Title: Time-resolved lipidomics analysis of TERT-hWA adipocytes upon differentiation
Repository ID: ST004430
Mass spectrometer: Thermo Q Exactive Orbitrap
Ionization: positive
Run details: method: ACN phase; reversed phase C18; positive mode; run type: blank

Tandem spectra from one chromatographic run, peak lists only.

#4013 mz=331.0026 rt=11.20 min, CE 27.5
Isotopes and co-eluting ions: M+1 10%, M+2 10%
80.9486: 57; 97.0056: 28; 97.0085: 31; 98.9848: 999; 100.9889: 30; 159.0211: 22; 159.0421: 265; 174.9925: 75; 176.9895: 119; 204.9137: 21

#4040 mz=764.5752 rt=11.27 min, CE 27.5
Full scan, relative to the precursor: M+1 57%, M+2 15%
60.0817: 44; 102.1283: 999

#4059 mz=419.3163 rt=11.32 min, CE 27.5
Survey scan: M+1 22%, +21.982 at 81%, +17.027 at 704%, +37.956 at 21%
56.0084: 53; 57.0708: 413; 71.0863: 999; 77.9364: 60; 80.9487: 75; 85.1019: 572; 97.0059: 72; 97.0085: 116; 107.0496: 147; 117.9429: 58; 147.1177: 53; 147.9987: 162; 149.0237: 606; 154.1832: 51; 164.9210: 94; 191.0709: 84; 209.0816: 113

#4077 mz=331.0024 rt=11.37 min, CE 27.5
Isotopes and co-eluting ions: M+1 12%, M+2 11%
80.9485: 58; 98.9848: 999; 159.0421: 228; 174.9926: 46; 176.9894: 121; 215.0835: 21; 216.0872: 20; 237.0470: 30

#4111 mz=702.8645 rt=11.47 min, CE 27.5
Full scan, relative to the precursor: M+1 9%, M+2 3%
89.0604: 73; 90.9772: 118; 97.0055: 51; 97.0089: 59; 133.0863: 44; 158.9644: 198; 226.9518: 999; 294.9391: 26; 362.9270: 41

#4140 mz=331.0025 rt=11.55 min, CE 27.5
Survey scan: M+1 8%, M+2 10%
66.0039: 130; 80.9486: 47; 97.0070: 41; 98.9848: 999; 100.9890: 26; 116.9953: 23; 159.0420: 236; 174.9925: 40; 176.9898: 138; 204.9136: 25

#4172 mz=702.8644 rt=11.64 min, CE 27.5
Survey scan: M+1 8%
89.0603: 48; 90.9772: 149; 97.0074: 153; 133.0863: 69; 158.9644: 233; 226.9518: 999; 228.8402: 29; 294.9395: 56; 362.9271: 53

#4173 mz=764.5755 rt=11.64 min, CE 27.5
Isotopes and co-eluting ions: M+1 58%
60.0816: 36; 90.9773: 43; 97.0071: 39; 102.1283: 999; 288.9223: 24; 500.3937: 25

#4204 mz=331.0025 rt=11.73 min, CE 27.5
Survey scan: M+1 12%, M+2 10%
80.9486: 39; 97.0057: 44; 97.0092: 33; 98.9848: 999; 100.9891: 37; 116.9953: 23; 159.0421: 231; 174.9927: 65; 176.9896: 122; 237.0474: 24

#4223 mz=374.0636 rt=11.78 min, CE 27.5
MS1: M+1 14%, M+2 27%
97.0060: 423; 97.0086: 276; 98.9848: 999; 102.1283: 400; 213.1848: 441; 247.9381: 265; 255.1961: 343; 310.3731: 270

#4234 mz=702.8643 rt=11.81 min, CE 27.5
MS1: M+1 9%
89.0604: 68; 90.9772: 131; 97.0054: 35; 97.0088: 68; 133.0866: 43; 158.9644: 252; 177.1130: 23; 226.9519: 999; 362.9275: 53

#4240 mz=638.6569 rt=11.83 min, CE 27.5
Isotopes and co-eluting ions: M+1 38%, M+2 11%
60.0816: 33; 97.0063: 23; 102.1283: 999

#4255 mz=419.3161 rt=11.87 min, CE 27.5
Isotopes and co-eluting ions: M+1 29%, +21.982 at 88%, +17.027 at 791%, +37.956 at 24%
57.0707: 410; 71.0863: 999; 85.1019: 659; 90.0013: 60; 97.0070: 182; 107.0500: 65; 116.9327: 64; 126.8985: 58; 132.0168: 60; 147.9985: 75; 149.0235: 650; 164.9211: 180; 167.0339: 75; 191.0707: 99; 205.9290: 75; 209.0810: 108; 224.8773: 67; 251.0457: 73; 278.2334: 67; 293.1158: 57; 352.6973: 63; 406.7617: 71

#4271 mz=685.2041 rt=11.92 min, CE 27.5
73.0474: 248; 91.0580: 742; 133.1048: 211; 149.0452: 97; 167.0558: 312; 209.1028: 132; 225.0433: 358; 226.0431: 150; 239.0955: 485; 240.0956: 169; 285.0105: 204; 286.0097: 116; 299.0623: 217; 300.0628: 129; 355.0706: 270; 356.0711: 320; 359.0291: 999; 360.0295: 949; 419.0873: 194; 420.0876: 201; 429.0896: 121; 430.0905: 246

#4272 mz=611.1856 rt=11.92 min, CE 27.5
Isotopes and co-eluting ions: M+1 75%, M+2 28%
73.0475: 96; 74.0972: 999; 75.1006: 101; 91.0581: 478; 97.0082: 118; 133.1048: 154; 167.0558: 128; 216.9226: 79; 221.0843: 113; 239.0956: 243; 240.0964: 131; 282.2802: 188; 283.2831: 172; 285.0103: 245; 286.0107: 188; 299.0630: 185; 300.0634: 171; 304.7794: 73; 355.0706: 380; 356.0713: 696; 416.1283: 145; 419.9976: 116

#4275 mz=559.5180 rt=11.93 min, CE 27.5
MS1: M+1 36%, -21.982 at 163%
559.4286: 8; 559.4463: 5; 559.5188: 999; 559.5907: 5; 559.6093: 7

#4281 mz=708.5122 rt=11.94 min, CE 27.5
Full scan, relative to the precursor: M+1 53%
55.0297: 40; 97.0066: 67; 232.8970: 42; 232.9085: 28; 242.9263: 30; 300.8958: 89; 368.8832: 40; 439.2039: 130; 495.2670: 999; 551.3297: 906; 555.3253: 76; 607.3920: 484; 607.4413: 24; 611.3858: 77; 663.4545: 132; 667.4486: 66

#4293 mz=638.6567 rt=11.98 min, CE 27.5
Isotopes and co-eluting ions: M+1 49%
60.0816: 30; 97.0065: 47; 102.1283: 999

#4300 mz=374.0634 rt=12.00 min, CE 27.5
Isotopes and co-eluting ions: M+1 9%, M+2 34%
68.0841: 141; 73.0821: 134; 77.0646: 127; 82.8952: 133; 85.9601: 148; 97.0082: 999; 97.9100: 150; 98.9847: 461; 114.0774: 159; 114.1047: 146; 155.8944: 156; 174.9929: 414; 213.1852: 189; 229.1144: 233; 229.1240: 220; 315.3243: 171

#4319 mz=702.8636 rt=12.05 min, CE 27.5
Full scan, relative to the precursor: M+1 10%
89.0604: 60; 90.9772: 122; 97.0071: 43; 133.0863: 48; 158.9644: 172; 226.9519: 999; 362.9266: 55

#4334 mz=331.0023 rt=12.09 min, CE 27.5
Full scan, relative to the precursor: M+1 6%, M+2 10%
66.0714: 23; 66.0729: 122; 80.9486: 51; 97.0079: 40; 98.9848: 999; 100.9890: 25; 116.9952: 30; 159.0420: 254; 174.9926: 70; 176.9895: 124; 215.0835: 25; 216.0873: 25; 237.0469: 34

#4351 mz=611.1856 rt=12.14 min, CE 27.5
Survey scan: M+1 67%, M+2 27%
73.0476: 181; 74.0972: 394; 90.9774: 127; 91.0581: 594; 97.0078: 326; 133.1046: 224; 167.0559: 212; 239.0951: 634; 240.0967: 275; 285.0103: 530; 286.0108: 211; 299.0621: 369; 300.0618: 282; 355.0707: 603; 356.0710: 999; 364.7639: 113; 415.1289: 228; 416.0403: 137; 416.1283: 223; 419.9956: 126; 423.0648: 117; 549.1993: 117

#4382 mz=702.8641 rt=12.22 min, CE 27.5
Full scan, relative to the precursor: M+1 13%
89.0603: 54; 90.9771: 153; 97.0080: 61; 133.0862: 46; 158.9644: 167; 226.9518: 999; 294.9406: 20; 362.9268: 76; 422.4307: 21

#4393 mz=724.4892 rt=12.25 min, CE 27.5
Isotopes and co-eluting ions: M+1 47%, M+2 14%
97.0068: 34; 455.1817: 109; 511.2443: 999; 567.3068: 108

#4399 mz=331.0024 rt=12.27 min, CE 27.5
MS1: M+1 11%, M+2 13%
80.9485: 41; 97.0070: 82; 98.9848: 999; 100.9890: 32; 159.0421: 230; 174.9926: 73; 176.9895: 104; 204.9139: 20; 215.0834: 29

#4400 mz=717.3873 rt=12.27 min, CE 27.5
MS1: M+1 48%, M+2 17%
90.9772: 430; 97.0071: 999; 151.9445: 353; 158.9646: 330; 363.0317: 410; 467.0880: 372; 524.0062: 367; 579.9849: 355

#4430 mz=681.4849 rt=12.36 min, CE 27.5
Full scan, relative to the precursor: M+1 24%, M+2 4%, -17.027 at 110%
97.0072: 263; 111.0800: 87; 117.8466: 98; 119.1128: 78; 128.9541: 97; 192.8244: 87; 200.0321: 106; 304.1900: 104; 439.2045: 92; 440.2060: 139; 456.1838: 139; 457.1826: 188; 495.2672: 530; 496.2692: 999; 512.2480: 518; 513.2459: 915; 539.4145: 95; 551.3277: 256; 552.3323: 831; 608.3965: 550; 664.4546: 134

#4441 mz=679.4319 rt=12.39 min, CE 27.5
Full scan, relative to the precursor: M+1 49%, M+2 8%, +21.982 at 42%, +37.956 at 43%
57.0708: 25; 97.0060: 39; 97.0094: 23; 399.1182: 38; 455.1813: 297; 511.2442: 999

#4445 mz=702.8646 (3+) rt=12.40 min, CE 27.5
158.9644: 124; 177.1124: 21; 226.9519: 999; 294.9397: 61; 362.9270: 231; 430.9164: 43

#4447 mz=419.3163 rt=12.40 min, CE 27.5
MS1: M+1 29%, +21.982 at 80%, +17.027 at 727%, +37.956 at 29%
53.0030: 49; 57.0708: 408; 70.0689: 47; 71.0863: 999; 75.9488: 58; 85.1019: 479; 97.0057: 55; 97.0083: 77; 146.0382: 49; 147.9984: 106; 149.0236: 727; 164.9209: 101; 167.0341: 103; 209.0814: 54; 266.1447: 56; 293.8598: 49

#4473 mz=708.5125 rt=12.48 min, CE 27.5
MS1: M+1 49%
55.0296: 46; 97.0058: 56; 97.0093: 37; 226.9519: 28; 232.8978: 30; 232.9083: 48; 242.9258: 46; 300.8958: 124; 368.8835: 47; 439.2040: 120; 495.2670: 999; 551.3295: 882; 555.3243: 95; 607.3925: 509; 611.3871: 96; 663.4534: 101; 667.4462: 58

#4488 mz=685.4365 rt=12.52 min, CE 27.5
73.0475: 63; 91.0580: 218; 133.1046: 59; 167.0558: 85; 209.1030: 45; 225.0433: 115; 239.0952: 154; 240.0957: 56; 285.0104: 63; 286.0106: 32; 299.0624: 71; 300.0625: 45; 355.0701: 102; 356.0707: 92; 359.0288: 259; 360.0294: 249; 361.0279: 35; 419.0866: 61; 420.0867: 67; 429.0892: 50; 430.0897: 74; 685.4366: 999

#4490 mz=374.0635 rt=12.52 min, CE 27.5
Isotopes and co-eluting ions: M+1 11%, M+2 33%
81.0593: 146; 97.0081: 999; 98.9847: 690; 102.1281: 280; 132.0479: 163; 142.0338: 166; 143.8122: 169; 170.0599: 160; 174.9926: 312; 213.1854: 237; 251.0000: 177; 285.2518: 167

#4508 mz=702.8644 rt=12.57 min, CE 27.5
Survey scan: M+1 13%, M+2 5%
89.0605: 69; 90.9772: 124; 97.0067: 60; 133.0863: 65; 158.9644: 220; 226.9518: 999; 294.9394: 20; 362.9268: 59

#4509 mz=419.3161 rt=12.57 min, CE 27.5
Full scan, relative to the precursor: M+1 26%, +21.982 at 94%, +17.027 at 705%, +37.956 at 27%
57.0708: 401; 58.0755: 46; 71.0863: 999; 74.9982: 52; 79.9060: 42; 80.9486: 60; 85.1019: 383; 90.9774: 44; 97.0056: 85; 97.0084: 123; 97.0652: 43; 106.9735: 52; 107.0497: 146; 141.0903: 46; 147.9983: 170; 149.0237: 555; 164.9209: 182; 167.0341: 77; 191.0708: 132; 209.0809: 71; 250.7851: 49; 258.7986: 47

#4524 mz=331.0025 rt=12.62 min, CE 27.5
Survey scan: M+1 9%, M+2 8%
80.9486: 66; 97.0072: 81; 98.9848: 999; 116.9951: 36; 159.0420: 281; 174.9926: 68; 176.9895: 136; 204.9142: 22; 215.0835: 31

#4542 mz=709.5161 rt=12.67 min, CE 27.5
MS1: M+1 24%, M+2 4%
66.0009: 640; 90.9773: 135; 97.0063: 128; 107.9672: 56; 158.9643: 107; 165.9435: 55; 216.9233: 300; 226.9521: 353; 243.9422: 215; 440.2081: 107; 495.2666: 504; 496.2703: 845; 501.1390: 56; 551.3298: 332; 552.3330: 999; 555.3230: 67; 559.5865: 63; 607.3898: 109; 608.3946: 473; 612.3901: 118; 664.4554: 162; 668.4518: 127

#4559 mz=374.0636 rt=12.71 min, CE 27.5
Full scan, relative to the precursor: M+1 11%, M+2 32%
66.0715: 139; 66.0730: 999; 76.0718: 91; 78.9927: 78; 83.1151: 78; 88.8990: 96; 97.0087: 204; 98.9848: 352; 153.1186: 101; 176.9895: 93; 195.9810: 90; 208.8093: 83; 213.1856: 136; 267.3163: 90; 296.3532: 90; 301.7524: 82

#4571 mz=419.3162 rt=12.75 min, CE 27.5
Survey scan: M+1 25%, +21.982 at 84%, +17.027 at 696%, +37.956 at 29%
57.0708: 539; 71.0863: 999; 71.9591: 74; 76.0009: 54; 85.1019: 499; 97.0061: 291; 97.0095: 94; 107.0497: 129; 147.9980: 84; 149.0236: 618; 164.9209: 163; 191.0705: 121; 209.0814: 148; 229.2358: 69; 293.2537: 60; 339.8559: 68; 377.9017: 57

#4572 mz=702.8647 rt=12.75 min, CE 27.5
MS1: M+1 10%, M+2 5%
89.0604: 78; 90.9772: 149; 97.0070: 80; 133.0863: 47; 158.9644: 215; 226.9519: 999; 362.9269: 54

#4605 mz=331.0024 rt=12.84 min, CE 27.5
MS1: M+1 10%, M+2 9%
80.9485: 45; 97.0070: 39; 98.9848: 999; 100.9890: 39; 116.9952: 24; 159.0419: 246; 174.9925: 47; 176.9896: 112; 237.0472: 27

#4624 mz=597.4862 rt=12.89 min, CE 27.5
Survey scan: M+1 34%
97.0075: 114; 245.8445: 32; 398.3754: 29; 509.7498: 35; 597.4867: 999

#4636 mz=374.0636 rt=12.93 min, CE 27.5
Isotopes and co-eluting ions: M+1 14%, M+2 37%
97.0070: 999; 98.9847: 451; 174.9928: 177; 176.9900: 207; 195.0026: 142; 209.0501: 129; 213.1852: 228; 228.9969: 227; 303.2746: 130; 361.6588: 144

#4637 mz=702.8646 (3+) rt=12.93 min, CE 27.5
158.9644: 96; 177.1123: 24; 226.9519: 999; 294.9396: 70; 362.9268: 236; 430.9145: 49

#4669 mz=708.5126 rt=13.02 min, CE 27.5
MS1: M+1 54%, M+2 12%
55.0295: 40; 57.0709: 25; 90.9773: 26; 97.0056: 45; 97.0085: 52; 158.9648: 36; 226.9522: 64; 232.8969: 60; 232.9084: 67; 242.9259: 50; 300.8961: 199; 368.8838: 87; 439.2046: 124; 495.2672: 999; 551.3297: 847; 555.3236: 76; 563.8207: 28; 607.3919: 519; 611.3851: 109; 663.4529: 74; 667.4492: 57; 678.2224: 26

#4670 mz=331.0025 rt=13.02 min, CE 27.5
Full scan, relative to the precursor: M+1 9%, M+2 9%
80.9485: 41; 97.0059: 45; 97.0094: 23; 98.9848: 999; 100.9889: 22; 116.9951: 30; 159.0421: 248; 174.9926: 69; 176.9896: 121; 215.0833: 26; 235.0504: 22; 237.0473: 24

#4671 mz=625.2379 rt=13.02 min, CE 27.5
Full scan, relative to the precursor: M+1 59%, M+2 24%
65.9333: 418; 80.9486: 180; 88.1127: 126; 90.9773: 338; 91.0579: 86; 97.0073: 164; 158.9645: 418; 167.0558: 181; 209.1026: 114; 216.9231: 933; 221.0848: 176; 225.0434: 507; 226.0427: 207; 226.9518: 999; 239.0953: 702; 240.0954: 302; 281.1422: 77; 295.1041: 92; 296.1046: 99; 299.0624: 238; 300.0623: 144; 352.8969: 80

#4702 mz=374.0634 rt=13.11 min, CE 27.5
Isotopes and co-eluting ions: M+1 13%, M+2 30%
90.9772: 292; 97.0052: 561; 97.0082: 999; 98.9846: 844; 110.9259: 265; 174.9926: 524; 217.0614: 262; 301.3445: 280

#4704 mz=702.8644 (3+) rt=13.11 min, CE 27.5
158.9644: 110; 226.9520: 999; 294.9395: 83; 362.9269: 220; 430.9145: 49

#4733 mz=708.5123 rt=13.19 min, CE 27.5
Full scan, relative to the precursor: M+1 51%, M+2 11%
55.0295: 40; 90.9772: 48; 97.0063: 53; 97.0090: 32; 138.0817: 27; 226.9522: 49; 232.8970: 75; 232.9085: 80; 242.9264: 27; 300.8958: 303; 368.8846: 123; 415.0955: 28; 439.2043: 112; 495.2302: 36; 495.2668: 999; 551.3300: 806; 555.3239: 73; 607.3922: 539; 611.3863: 117; 631.1588: 28; 663.4542: 110; 667.4499: 73

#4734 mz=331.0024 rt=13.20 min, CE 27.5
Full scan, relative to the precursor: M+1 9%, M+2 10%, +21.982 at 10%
80.9485: 48; 97.0079: 62; 98.9848: 999; 100.9888: 25; 116.9952: 32; 159.0209: 21; 159.0420: 219; 174.9925: 65; 176.9896: 130; 204.9131: 22; 229.2507: 21; 237.0468: 25

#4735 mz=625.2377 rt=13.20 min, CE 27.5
73.0475: 60; 80.9487: 184; 90.9773: 365; 91.0580: 110; 97.0065: 203; 158.9645: 477; 167.0560: 210; 198.9569: 54; 209.1027: 72; 216.9232: 811; 221.0839: 67; 225.0433: 438; 226.0424: 166; 226.9518: 999; 239.0955: 536; 240.0958: 262; 281.1429: 68; 295.1043: 63; 296.1040: 58; 299.0620: 179; 300.0624: 116; 352.8973: 62

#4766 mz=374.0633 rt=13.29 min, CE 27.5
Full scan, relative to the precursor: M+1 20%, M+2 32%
66.9662: 269; 89.0515: 310; 97.0069: 798; 98.9849: 999; 101.8855: 305; 108.0535: 293; 174.9928: 386; 178.0253: 290; 213.1855: 409

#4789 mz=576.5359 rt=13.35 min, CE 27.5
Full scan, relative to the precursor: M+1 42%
59.9252: 284; 90.9771: 346; 97.0064: 999; 156.1256: 277; 171.9821: 295; 180.1024: 239; 198.7678: 301; 373.9236: 301; 427.3761: 337

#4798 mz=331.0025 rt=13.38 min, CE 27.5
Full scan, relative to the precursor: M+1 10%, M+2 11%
80.9485: 32; 97.0062: 57; 98.9848: 999; 100.9890: 29; 116.9952: 22; 159.0421: 270; 174.9926: 60; 176.9896: 122; 178.9023: 21; 215.0836: 25; 237.0469: 22

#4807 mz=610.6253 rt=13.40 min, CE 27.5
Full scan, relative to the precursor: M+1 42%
73.0476: 57; 91.0581: 153; 97.0054: 40; 97.0087: 68; 133.1047: 65; 167.0560: 55; 239.0951: 174; 281.2956: 451; 282.2797: 999; 285.0098: 111; 299.0625: 143; 299.3062: 627; 309.3269: 463; 310.3109: 994; 327.3376: 610; 345.0672: 33; 355.0704: 296; 356.0716: 80; 415.1280: 64; 418.9959: 65; 547.5582: 34; 565.5679: 248

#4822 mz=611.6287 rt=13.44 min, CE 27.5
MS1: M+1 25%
66.0483: 108; 66.0502: 355; 91.0580: 229; 97.0081: 129; 239.0956: 146; 281.2955: 410; 282.2798: 999; 282.2990: 470; 283.2829: 854; 299.0621: 129; 299.3064: 596; 300.3100: 485; 309.3272: 311; 310.3109: 855; 310.3300: 394; 311.3143: 999; 327.3375: 469; 328.3413: 562; 355.0712: 178; 356.0716: 169; 357.0686: 126; 566.5714: 340

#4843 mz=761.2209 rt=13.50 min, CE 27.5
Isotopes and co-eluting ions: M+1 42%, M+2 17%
73.0475: 115; 90.9772: 213; 91.0580: 276; 97.0080: 147; 133.1046: 126; 158.9643: 223; 167.0558: 325; 209.1028: 99; 216.9232: 587; 225.0434: 141; 226.9519: 999; 239.0954: 208; 240.0965: 88; 299.0624: 404; 300.0620: 279; 301.0587: 248; 302.0593: 87; 352.8979: 127; 359.0292: 164; 360.0292: 129; 361.0256: 190; 362.0273: 109

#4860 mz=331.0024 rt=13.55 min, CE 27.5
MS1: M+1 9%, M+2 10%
80.9486: 41; 97.0055: 31; 97.0090: 33; 98.9848: 999; 100.9890: 22; 159.0211: 26; 159.0420: 243; 174.9926: 60; 176.9897: 117; 215.0840: 23; 216.0870: 30; 237.0475: 28

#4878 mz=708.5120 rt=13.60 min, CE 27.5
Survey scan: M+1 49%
55.0296: 43; 97.0068: 227; 216.9233: 42; 216.9336: 39; 226.9523: 67; 229.2632: 49; 232.8975: 98; 232.9085: 127; 233.8687: 37; 242.9266: 54; 300.8961: 293; 368.8820: 96; 436.8700: 36; 439.2051: 163; 480.0487: 44; 495.2674: 999; 551.3300: 917; 555.3240: 99; 607.3922: 542; 611.3854: 122; 663.4550: 130; 667.4482: 85

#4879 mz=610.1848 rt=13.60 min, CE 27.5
73.0476: 21; 91.0580: 113; 97.0069: 83; 133.1047: 38; 167.0558: 33; 209.1029: 21; 229.1991: 24; 239.0952: 114; 281.2955: 509; 282.2795: 999; 285.0096: 90; 299.0622: 63; 299.3061: 630; 309.3268: 489; 310.3108: 978; 327.3373: 610; 345.0677: 24; 355.0704: 286; 415.1277: 51; 418.9948: 30; 547.5565: 42; 565.5675: 312

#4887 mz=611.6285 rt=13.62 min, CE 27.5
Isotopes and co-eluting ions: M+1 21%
91.0580: 418; 97.0073: 227; 133.1049: 167; 239.0957: 209; 281.2959: 471; 282.2797: 989; 282.2988: 421; 283.2827: 999; 285.0102: 164; 299.0624: 223; 299.3061: 630; 300.3095: 540; 309.3272: 381; 310.3109: 996; 310.3303: 575; 311.3142: 953; 327.3372: 656; 328.3409: 727; 355.0704: 275; 356.0709: 308; 357.0686: 250; 566.5707: 384

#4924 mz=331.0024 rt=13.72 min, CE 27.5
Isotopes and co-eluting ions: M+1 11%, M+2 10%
80.9487: 55; 97.0056: 31; 97.0090: 39; 98.9848: 999; 116.9952: 22; 159.0208: 22; 159.0421: 279; 174.9923: 83; 176.9896: 125; 215.0835: 21; 229.0648: 24
